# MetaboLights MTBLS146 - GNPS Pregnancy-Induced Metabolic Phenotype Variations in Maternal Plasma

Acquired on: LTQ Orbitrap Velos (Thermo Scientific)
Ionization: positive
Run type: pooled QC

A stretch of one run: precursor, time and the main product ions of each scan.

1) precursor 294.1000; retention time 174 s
{"m_z": [132.089, 133.067, 160.042, 161.049, 247.096, 248.119],
 "relInt": [19, 9, 100, 77, 6, 11]}

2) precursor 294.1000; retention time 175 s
{"m_z": [132.076, 133.084, 160.056, 161.048, 247.107, 248.108],
 "relInt": [17, 9, 100, 74, 6, 10]}

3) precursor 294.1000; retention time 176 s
{"m_z": [132.083, 133.089, 160.098, 161.050, 247.105, 248.117],
 "relInt": [19, 9, 100, 74, 6, 11]}

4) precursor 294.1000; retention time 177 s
{"m_z": [132.097, 133.096, 160.054, 161.047, 247.113, 248.117],
 "relInt": [19, 7, 100, 55, 8, 9]}

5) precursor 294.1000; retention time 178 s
{"m_z": [132.079, 133.082, 160.059, 161.038, 247.084, 248.127],
 "relInt": [18, 7, 100, 56, 7, 8]}

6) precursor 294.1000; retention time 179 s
{"m_z": [86.093, 132.101, 133.084, 160.055, 161.044, 247.108, 248.112],
 "relInt": [1, 17, 9, 100, 74, 7, 11]}

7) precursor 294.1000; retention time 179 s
{"m_z": [132.102, 133.140, 134.020, 160.061, 161.025, 247.113, 248.129],
 "relInt": [20, 7, 1, 100, 60, 7, 9]}

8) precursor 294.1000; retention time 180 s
{"m_z": [132.120, 133.107, 160.097, 161.084, 247.174, 248.184],
 "relInt": [18, 9, 100, 63, 7, 9]}

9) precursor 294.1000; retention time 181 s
{"m_z": [132.131, 133.145, 160.095, 161.087, 247.153, 248.186],
 "relInt": [18, 8, 100, 52, 8, 7]}

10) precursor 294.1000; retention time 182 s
{"m_z": [132.078, 133.076, 160.080, 161.048, 247.141, 248.118],
 "relInt": [16, 8, 100, 61, 7, 10]}

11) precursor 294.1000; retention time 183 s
{"m_z": [86.120, 132.154, 133.130, 160.119, 161.104, 247.172, 248.171],
 "relInt": [1, 18, 9, 100, 69, 7, 11]}

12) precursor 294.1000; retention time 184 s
{"m_z": [86.120, 132.117, 133.106, 160.084, 161.079, 247.174, 248.187],
 "relInt": [1, 18, 10, 100, 72, 7, 11]}

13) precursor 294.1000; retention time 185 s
{"m_z": [132.145, 133.112, 160.079, 161.096, 247.162, 248.155],
 "relInt": [17, 8, 100, 67, 7, 10]}

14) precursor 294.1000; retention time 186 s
{"m_z": [132.063, 133.089, 160.039, 161.029, 247.108, 248.122],
 "relInt": [19, 12, 100, 79, 6, 12]}

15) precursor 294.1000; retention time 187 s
{"m_z": [132.078, 133.083, 160.044, 161.045, 247.100, 248.100],
 "relInt": [16, 7, 100, 59, 8, 9]}

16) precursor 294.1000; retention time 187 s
{"m_z": [132.069, 133.068, 160.082, 161.039, 247.119, 248.137],
 "relInt": [19, 8, 100, 61, 8, 9]}

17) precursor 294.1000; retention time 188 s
{"m_z": [132.089, 133.113, 160.112, 161.063, 247.147, 248.144],
 "relInt": [17, 9, 100, 73, 6, 11]}

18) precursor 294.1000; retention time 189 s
{"m_z": [132.074, 133.057, 160.068, 161.039, 247.099, 248.080],
 "relInt": [18, 7, 100, 51, 7, 7]}

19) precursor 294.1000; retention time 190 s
{"m_z": [132.103, 133.078, 160.057, 161.047, 247.156, 248.137],
 "relInt": [18, 6, 100, 50, 7, 8]}

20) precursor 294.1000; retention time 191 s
{"m_z": [132.110, 133.101, 160.108, 161.076, 247.179, 248.157],
 "relInt": [19, 9, 100, 66, 7, 10]}

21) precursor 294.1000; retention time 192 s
{"m_z": [132.096, 133.107, 160.059, 161.061, 247.118, 248.154],
 "relInt": [20, 9, 100, 75, 6, 13]}

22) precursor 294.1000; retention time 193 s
{"m_z": [132.094, 133.099, 160.104, 161.060, 247.166, 248.155],
 "relInt": [19, 10, 100, 77, 5, 12]}

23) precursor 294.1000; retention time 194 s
{"m_z": [132.069, 133.103, 160.097, 161.067, 247.127, 248.163],
 "relInt": [17, 6, 100, 51, 7, 7]}

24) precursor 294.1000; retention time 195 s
{"m_z": [132.086, 133.119, 160.109, 161.067, 247.151, 248.162],
 "relInt": [18, 9, 100, 73, 8, 12]}

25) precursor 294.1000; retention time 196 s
{"m_z": [132.108, 133.103, 160.105, 161.076, 247.195, 248.175],
 "relInt": [18, 6, 100, 53, 7, 9]}

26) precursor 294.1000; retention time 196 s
{"m_z": [132.077, 133.105, 160.107, 161.064, 247.147, 248.142],
 "relInt": [17, 7, 100, 51, 8, 8]}

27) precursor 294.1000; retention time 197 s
{"m_z": [132.097, 133.039, 160.075, 161.045, 247.105, 248.132],
 "relInt": [18, 9, 100, 70, 6, 11]}

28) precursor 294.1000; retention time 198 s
{"m_z": [132.084, 133.097, 160.039, 161.052, 247.124, 248.127],
 "relInt": [17, 6, 100, 55, 8, 9]}

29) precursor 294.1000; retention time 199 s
{"m_z": [132.088, 133.065, 160.034, 161.041, 247.115, 248.109],
 "relInt": [18, 8, 100, 69, 6, 9]}

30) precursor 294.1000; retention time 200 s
{"m_z": [132.057, 133.075, 160.053, 161.047, 247.123, 248.130],
 "relInt": [17, 8, 100, 66, 7, 11]}

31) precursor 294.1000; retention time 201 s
{"m_z": [132.108, 133.103, 160.084, 161.055, 247.151, 248.139],
 "relInt": [20, 9, 100, 65, 8, 11]}

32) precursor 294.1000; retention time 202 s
{"m_z": [132.088, 133.076, 160.036, 161.022, 247.116, 248.116],
 "relInt": [19, 10, 100, 80, 6, 12]}

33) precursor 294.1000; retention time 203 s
{"m_z": [132.092, 133.099, 160.093, 161.066, 247.136, 248.122],
 "relInt": [16, 7, 100, 60, 7, 10]}

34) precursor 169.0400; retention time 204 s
{"m_z": [109.144, 126.053, 127.072, 137.018, 141.050, 142.103, 151.186, 152.002],
 "relInt": [1, 10, 1, 1, 100, 6, 4, 44]}

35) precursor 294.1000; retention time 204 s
{"m_z": [132.093, 133.074, 160.086, 161.049, 247.086, 248.124],
 "relInt": [18, 6, 100, 49, 8, 7]}

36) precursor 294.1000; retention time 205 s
{"m_z": [132.093, 133.126, 160.095, 161.074, 247.134, 248.154],
 "relInt": [17, 11, 100, 76, 7, 11]}

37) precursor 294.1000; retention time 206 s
{"m_z": [132.047, 133.076, 160.092, 161.054, 247.107, 248.111],
 "relInt": [18, 7, 100, 67, 7, 10]}

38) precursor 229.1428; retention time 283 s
{"m_z": [71.077, 101.065, 111.109, 129.102, 141.138, 142.121, 147.076, 193.110, 211.117, 212.033],
 "relInt": [1, 3, 7, 38, 4, 12, 45, 12, 100, 1]}

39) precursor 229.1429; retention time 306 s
{"m_z": [101.135, 111.122, 129.102, 141.176, 142.123, 147.100, 183.090, 185.060, 193.175, 211.171],
 "relInt": [3, 7, 37, 5, 10, 47, 1, 1, 11, 100]}

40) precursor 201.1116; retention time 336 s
{"m_z": [101.093, 111.059, 129.041, 147.090, 153.096, 155.048, 157.079, 165.093, 173.041, 183.072],
 "relInt": [3, 29, 93, 7, 2, 2, 1, 2, 1, 100]}

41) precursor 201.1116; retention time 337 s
{"m_z": [111.088, 129.070, 145.078, 147.089, 153.090, 155.038, 165.100, 169.108, 173.162, 183.093],
 "relInt": [31, 96, 1, 8, 2, 2, 3, 1, 2, 100]}

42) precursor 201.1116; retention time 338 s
{"m_z": [101.124, 111.092, 129.097, 147.093, 153.162, 155.112, 156.986, 165.106, 173.093, 183.097],
 "relInt": [3, 27, 100, 6, 2, 3, 1, 2, 2, 97]}

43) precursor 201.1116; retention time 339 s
{"m_z": [111.110, 129.101, 147.111, 153.176, 155.092, 157.081, 165.139, 173.127, 183.140, 183.999],
 "relInt": [30, 100, 8, 1, 2, 1, 3, 2, 98, 1]}

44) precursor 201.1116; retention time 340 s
{"m_z": [111.129, 129.080, 147.102, 153.191, 155.040, 157.096, 165.171, 169.169, 173.162, 183.119],
 "relInt": [28, 98, 7, 1, 2, 2, 3, 1, 1, 100]}

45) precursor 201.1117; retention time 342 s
{"m_z": [101.118, 111.096, 129.048, 145.189, 147.075, 153.076, 155.040, 165.131, 173.106, 183.108],
 "relInt": [4, 27, 97, 1, 7, 2, 2, 3, 1, 100]}

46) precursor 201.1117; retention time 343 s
{"m_z": [101.090, 111.084, 129.083, 147.068, 153.119, 154.971, 157.090, 165.125, 173.091, 183.083],
 "relInt": [4, 29, 100, 7, 2, 3, 1, 2, 1, 95]}

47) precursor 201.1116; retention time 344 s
{"m_z": [101.119, 111.081, 129.089, 147.078, 153.183, 155.121, 157.097, 165.095, 173.151, 183.121],
 "relInt": [4, 32, 99, 6, 2, 2, 1, 3, 1, 100]}

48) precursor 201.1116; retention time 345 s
{"m_z": [111.093, 129.059, 147.146, 153.042, 155.130, 157.081, 165.103, 169.086, 173.140, 183.073],
 "relInt": [30, 98, 7, 3, 3, 1, 3, 1, 1, 100]}

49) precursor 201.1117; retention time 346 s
{"m_z": [101.095, 111.097, 129.063, 147.055, 153.149, 155.028, 165.079, 169.108, 173.093, 183.071],
 "relInt": [5, 29, 95, 7, 2, 3, 3, 1, 2, 100]}

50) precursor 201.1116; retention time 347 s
{"m_z": [101.130, 111.075, 129.060, 147.058, 153.102, 154.996, 157.047, 165.163, 173.146, 183.094],
 "relInt": [5, 31, 100, 7, 2, 2, 1, 3, 2, 98]}

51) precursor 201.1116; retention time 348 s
{"m_z": [101.095, 111.100, 129.081, 147.076, 153.105, 155.095, 157.016, 165.063, 173.104, 183.078],
 "relInt": [5, 29, 91, 8, 3, 2, 2, 3, 1, 100]}

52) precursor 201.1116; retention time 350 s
{"m_z": [111.141, 129.115, 147.098, 153.168, 155.062, 157.031, 165.164, 169.186, 173.139, 183.108],
 "relInt": [29, 100, 6, 2, 3, 2, 4, 1, 2, 100]}

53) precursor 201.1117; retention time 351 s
{"m_z": [101.092, 111.089, 129.114, 147.089, 153.151, 155.143, 157.013, 165.107, 173.185, 183.119],
 "relInt": [4, 27, 91, 7, 2, 3, 1, 2, 2, 100]}

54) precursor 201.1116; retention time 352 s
{"m_z": [111.088, 129.090, 145.166, 147.063, 153.185, 155.093, 159.108, 165.130, 173.181, 183.122],
 "relInt": [30, 98, 2, 8, 2, 2, 1, 3, 2, 100]}

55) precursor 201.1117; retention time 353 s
{"m_z": [111.124, 129.085, 147.060, 153.180, 155.047, 159.121, 165.110, 169.104, 173.205, 183.078],
 "relInt": [31, 100, 6, 2, 3, 1, 2, 2, 2, 98]}

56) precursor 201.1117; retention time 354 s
{"m_z": [101.091, 111.053, 129.092, 147.019, 153.192, 155.017, 159.145, 165.045, 173.128, 183.074],
 "relInt": [4, 29, 99, 7, 2, 2, 1, 1, 2, 100]}

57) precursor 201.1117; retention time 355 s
{"m_z": [101.100, 111.103, 129.070, 147.060, 153.139, 155.045, 165.126, 169.049, 173.167, 183.081],
 "relInt": [3, 28, 100, 8, 1, 3, 3, 2, 1, 98]}

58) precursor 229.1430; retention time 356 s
{"m_z": [101.136, 111.085, 129.101, 141.128, 142.103, 147.082, 170.168, 193.108, 201.110, 211.130],
 "relInt": [3, 6, 38, 4, 9, 43, 1, 11, 2, 100]}

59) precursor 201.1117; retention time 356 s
{"m_z": [101.138, 111.129, 129.081, 147.074, 153.181, 155.029, 157.125, 165.107, 173.154, 183.108],
 "relInt": [4, 28, 94, 8, 1, 2, 2, 2, 2, 100]}

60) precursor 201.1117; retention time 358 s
{"m_z": [101.100, 111.083, 129.081, 147.074, 153.173, 155.013, 157.023, 165.114, 173.181, 183.121],
 "relInt": [4, 30, 95, 7, 2, 2, 1, 2, 2, 100]}

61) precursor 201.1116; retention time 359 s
{"m_z": [101.120, 111.101, 129.070, 147.080, 153.103, 155.088, 157.088, 165.090, 173.165, 183.109],
 "relInt": [4, 29, 97, 8, 2, 2, 1, 2, 1, 100]}

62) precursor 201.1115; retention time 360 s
{"m_z": [101.112, 111.066, 129.049, 147.043, 153.120, 155.110, 165.058, 169.052, 173.092, 183.063],
 "relInt": [4, 30, 100, 7, 2, 3, 3, 2, 2, 96]}

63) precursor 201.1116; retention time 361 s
{"m_z": [101.075, 111.069, 129.034, 147.075, 153.173, 155.097, 157.024, 165.179, 173.080, 183.095],
 "relInt": [3, 30, 93, 6, 2, 2, 2, 3, 1, 100]}

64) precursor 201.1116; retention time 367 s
{"m_z": [101.113, 111.095, 129.101, 147.109, 153.097, 155.026, 157.038, 165.159, 169.033, 183.130],
 "relInt": [4, 33, 100, 8, 1, 2, 1, 3, 2, 100]}

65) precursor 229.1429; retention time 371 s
{"m_z": [83.104, 101.140, 111.074, 129.102, 141.115, 142.086, 147.066, 193.111, 211.094, 211.770],
 "relInt": [5, 3, 8, 39, 5, 9, 46, 14, 100, 3]}

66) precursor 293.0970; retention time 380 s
{"m_z": [88.113, 132.133, 134.092, 149.171, 247.126, 249.099, 275.290],
 "relInt": [1, 100, 3, 1, 63, 5, 2]}

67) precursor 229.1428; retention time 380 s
{"m_z": [71.102, 101.106, 111.131, 129.102, 141.141, 142.102, 147.078, 185.074, 193.152, 211.143],
 "relInt": [1, 2, 6, 36, 5, 7, 44, 1, 14, 100]}

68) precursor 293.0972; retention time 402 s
{"m_z": [132.169, 134.169, 247.149, 249.090, 275.249],
 "relInt": [100, 3, 65, 6, 4]}

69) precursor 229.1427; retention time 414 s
{"m_z": [83.103, 111.090, 129.104, 141.105, 142.094, 147.057, 185.055, 193.138, 197.113, 211.136],
 "relInt": [5, 9, 36, 4, 3, 50, 1, 13, 1, 100]}

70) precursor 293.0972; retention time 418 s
{"m_z": [132.117, 134.108, 149.135, 247.140, 249.032, 275.186],
 "relInt": [100, 3, 1, 61, 5, 4]}

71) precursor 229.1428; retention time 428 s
{"m_z": [83.113, 101.129, 111.058, 129.102, 141.117, 142.154, 147.034, 183.120, 193.148, 211.126],
 "relInt": [7, 3, 7, 38, 5, 2, 46, 2, 13, 100]}

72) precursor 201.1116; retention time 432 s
{"m_z": [111.139, 129.103, 147.162, 153.126, 155.072, 157.159, 165.194, 169.085, 173.130, 183.166],
 "relInt": [30, 100, 7, 2, 4, 1, 3, 3, 2, 99]}

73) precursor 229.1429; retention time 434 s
{"m_z": [111.122, 117.155, 129.104, 141.178, 142.166, 147.111, 183.126, 193.150, 197.181, 211.171],
 "relInt": [7, 1, 38, 5, 2, 46, 1, 12, 1, 100]}

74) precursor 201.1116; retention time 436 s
{"m_z": [101.101, 111.092, 129.069, 147.084, 153.181, 154.985, 157.007, 165.170, 169.103, 183.113],
 "relInt": [5, 29, 100, 7, 2, 3, 1, 2, 3, 95]}

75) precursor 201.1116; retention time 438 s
{"m_z": [101.107, 111.112, 129.098, 147.085, 153.169, 155.030, 157.062, 165.191, 169.074, 183.069],
 "relInt": [3, 33, 100, 8, 2, 3, 2, 2, 3, 94]}

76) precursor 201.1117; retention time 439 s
{"m_z": [101.119, 111.110, 129.123, 147.090, 153.068, 155.049, 157.096, 165.100, 169.109, 183.126],
 "relInt": [3, 28, 98, 7, 2, 3, 1, 2, 2, 100]}

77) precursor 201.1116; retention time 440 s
{"m_z": [101.064, 111.055, 129.074, 147.065, 153.065, 154.987, 157.082, 165.062, 169.123, 183.086],
 "relInt": [4, 29, 99, 6, 2, 3, 2, 2, 2, 100]}

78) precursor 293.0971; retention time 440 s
{"m_z": [102.116, 132.175, 134.157, 247.167, 249.140, 275.297],
 "relInt": [3, 100, 3, 62, 5, 3]}

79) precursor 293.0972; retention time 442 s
{"m_z": [132.172, 134.151, 149.172, 247.146, 249.024, 275.221],
 "relInt": [100, 3, 1, 63, 6, 3]}

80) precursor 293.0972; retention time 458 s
{"m_z": [114.153, 149.164, 233.163, 247.167, 249.148, 261.237, 275.261],
 "relInt": [4, 2, 1, 100, 8, 2, 4]}

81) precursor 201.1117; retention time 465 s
{"m_z": [111.064, 129.060, 147.178, 155.035, 157.120, 165.131, 169.037, 171.079, 173.129, 183.084],
 "relInt": [28, 97, 7, 5, 2, 2, 4, 2, 2, 100]}

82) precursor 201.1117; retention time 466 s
{"m_z": [101.064, 111.057, 129.098, 147.022, 153.076, 155.038, 157.080, 165.176, 169.124, 183.095],
 "relInt": [4, 31, 96, 6, 2, 4, 2, 2, 4, 100]}

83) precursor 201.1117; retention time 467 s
{"m_z": [101.098, 111.077, 129.062, 147.051, 153.161, 155.016, 165.157, 169.072, 173.133, 183.072],
 "relInt": [4, 29, 98, 6, 2, 5, 3, 2, 2, 100]}

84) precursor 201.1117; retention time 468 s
{"m_z": [111.104, 129.097, 147.103, 153.202, 155.031, 165.072, 169.035, 171.076, 173.126, 183.121],
 "relInt": [30, 93, 7, 2, 5, 1, 3, 3, 2, 100]}

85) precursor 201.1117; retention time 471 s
{"m_z": [101.097, 111.112, 129.072, 147.003, 155.054, 157.050, 165.120, 169.081, 173.088, 183.090],
 "relInt": [5, 27, 92, 7, 5, 2, 2, 4, 2, 100]}

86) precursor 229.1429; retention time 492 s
{"m_z": [111.114, 129.102, 141.148, 142.079, 144.951, 147.129, 185.180, 193.145, 197.093, 211.210],
 "relInt": [7, 34, 4, 2, 2, 45, 2, 11, 3, 100]}

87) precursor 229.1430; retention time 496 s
{"m_z": [83.116, 111.124, 129.101, 147.087, 183.070, 185.085, 193.100, 197.103, 199.014, 211.154],
 "relInt": [5, 7, 36, 41, 2, 3, 11, 2, 3, 100]}

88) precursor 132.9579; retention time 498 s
{"m_z": [73.075, 88.069, 89.001, 90.123, 101.053, 105.087, 114.151, 116.099, 119.073],
 "relInt": [2, 11, 100, 6, 56, 16, 2, 1, 2]}

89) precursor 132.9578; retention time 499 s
{"m_z": [87.104, 88.093, 88.993, 89.991, 91.034, 97.089, 101.021, 105.094, 115.064, 119.066],
 "relInt": [27, 10, 100, 5, 3, 3, 61, 18, 9, 2]}

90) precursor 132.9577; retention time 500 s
{"m_z": [73.090, 86.082, 87.080, 88.020, 88.948, 90.048, 97.078, 101.030, 105.075, 114.988],
 "relInt": [2, 22, 28, 12, 100, 6, 3, 56, 22, 6]}

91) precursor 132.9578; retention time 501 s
{"m_z": [87.116, 88.044, 89.000, 90.096, 91.072, 97.069, 101.036, 105.098, 115.058, 116.119],
 "relInt": [23, 12, 100, 6, 2, 3, 53, 19, 6, 2]}

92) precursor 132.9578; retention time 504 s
{"m_z": [73.100, 87.086, 88.995, 90.100, 97.049, 101.044, 105.114, 115.137, 117.130, 119.076],
 "relInt": [1, 26, 100, 5, 4, 63, 15, 8, 1, 2]}

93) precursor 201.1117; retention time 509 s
{"m_z": [101.132, 111.115, 129.104, 147.113, 155.087, 157.096, 169.176, 171.079, 173.103, 183.130],
 "relInt": [4, 29, 92, 6, 22, 3, 5, 6, 3, 100]}

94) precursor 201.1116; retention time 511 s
{"m_z": [101.093, 111.078, 129.089, 147.012, 155.028, 165.116, 169.014, 171.014, 173.069, 183.068],
 "relInt": [4, 31, 91, 7, 20, 3, 5, 8, 4, 100]}

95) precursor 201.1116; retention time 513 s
{"m_z": [101.131, 111.089, 129.079, 147.075, 155.035, 157.021, 169.016, 171.002, 173.071, 183.094],
 "relInt": [4, 28, 90, 7, 23, 4, 6, 9, 3, 100]}

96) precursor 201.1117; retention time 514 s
{"m_z": [101.099, 111.090, 129.077, 147.173, 155.086, 157.033, 169.130, 170.987, 173.089, 183.136],
 "relInt": [4, 27, 92, 7, 22, 3, 5, 7, 5, 100]}

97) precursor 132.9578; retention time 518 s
{"m_z": [73.074, 86.114, 87.061, 88.983, 90.080, 91.087, 100.089, 101.015, 105.077, 115.107],
 "relInt": [2, 30, 29, 100, 6, 3, 2, 60, 21, 6]}

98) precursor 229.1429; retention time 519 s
{"m_z": [111.143, 116.109, 129.103, 141.118, 147.095, 185.143, 193.114, 197.073, 199.092, 211.147],
 "relInt": [8, 4, 38, 4, 45, 5, 12, 5, 8, 100]}

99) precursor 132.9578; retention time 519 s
{"m_z": [87.115, 88.086, 88.982, 90.070, 97.113, 101.038, 102.049, 105.099, 115.052, 119.079],
 "relInt": [28, 8, 100, 6, 2, 69, 1, 22, 6, 3]}

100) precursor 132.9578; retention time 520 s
{"m_z": [86.102, 87.069, 88.099, 88.972, 90.075, 97.073, 101.011, 105.075, 115.117, 118.971],
 "relInt": [31, 26, 11, 100, 4, 3, 64, 19, 6, 2]}
